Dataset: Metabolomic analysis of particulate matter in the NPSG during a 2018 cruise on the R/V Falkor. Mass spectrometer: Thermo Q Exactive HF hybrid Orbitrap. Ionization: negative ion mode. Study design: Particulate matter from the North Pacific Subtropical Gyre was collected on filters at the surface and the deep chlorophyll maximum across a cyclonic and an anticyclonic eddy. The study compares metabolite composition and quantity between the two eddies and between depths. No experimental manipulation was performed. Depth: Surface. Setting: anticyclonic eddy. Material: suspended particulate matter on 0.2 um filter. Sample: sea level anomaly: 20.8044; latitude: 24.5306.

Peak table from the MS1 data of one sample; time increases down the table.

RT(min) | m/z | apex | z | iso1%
7.21 | 137.940 | 1.5e5 | - | -
7.21 | 389.182 | 1.1e5 | - | -
7.21 | 229.144 | 9.8e4 | - | -
7.24 | 304.681 | 2.2e5 | - | -
7.24 | 287.114 | 9.2e4 | - | -
7.25 | 390.822 | 3.4e5 | - | -
7.27 | 61.017 | 3.2e5 | - | -
7.27 | 60.957 | 3.1e5 | - | -
7.27 | 293.176 | 1.1e5 | - | -
7.28 | 131.035 | 5.8e5 | - | -
7.28 | 60.870 | 5.5e5 | - | -
7.28 | 118.040 | 4.9e5 | - | -
7.28 | 171.067 | 4.8e5 | - | -
7.28 | 121.051 | 4.8e5 | - | -
7.28 | 147.067 | 2.7e5 | - | -
7.28 | 61.036 | 2.7e5 | - | -
7.28 | 60.947 | 2.6e5 | - | -
7.28 | 146.035 | 9.0e4 | - | -
7.30 | 60.975 | 1.9e5 | - | -
7.30 | 284.734 | 8.5e4 | - | -
7.31 | 306.678 | 2.3e5 | - | -
7.31 | 185.154 | 2.0e5 | - | -
7.31 | 84.008 | 1.4e5 | - | -
7.33 | 392.820 | 5.6e5 | - | -
7.33 | 103.039 | 1.3e5 | - | -
7.34 | 60.957 | 2.3e5 | - | -
7.34 | 247.119 | 1.2e5 | - | -
7.36 | 155.070 | 1.3e5 | - | -
7.39 | 265.737 | 5.3e5 | - | -
7.39 | 307.678 | 2.6e5 | - | -
7.39 | 60.974 | 1.9e5 | - | -
7.39 | 282.085 | 1.2e5 | - | -
7.39 | 137.940 | 9.3e4 | - | -
7.42 | 75.993 | 4.0e5 | - | -
7.42 | 61.009 | 1.9e5 | - | -
7.42 | 356.858 | 1.9e5 | - | -
7.42 | 171.847 | 1.4e5 | - | -
7.42 | 162.066 | 1.3e5 | - | -
7.42 | 138.906 | 1.3e5 | - | -
7.44 | 261.742 | 2.0e5 | - | -
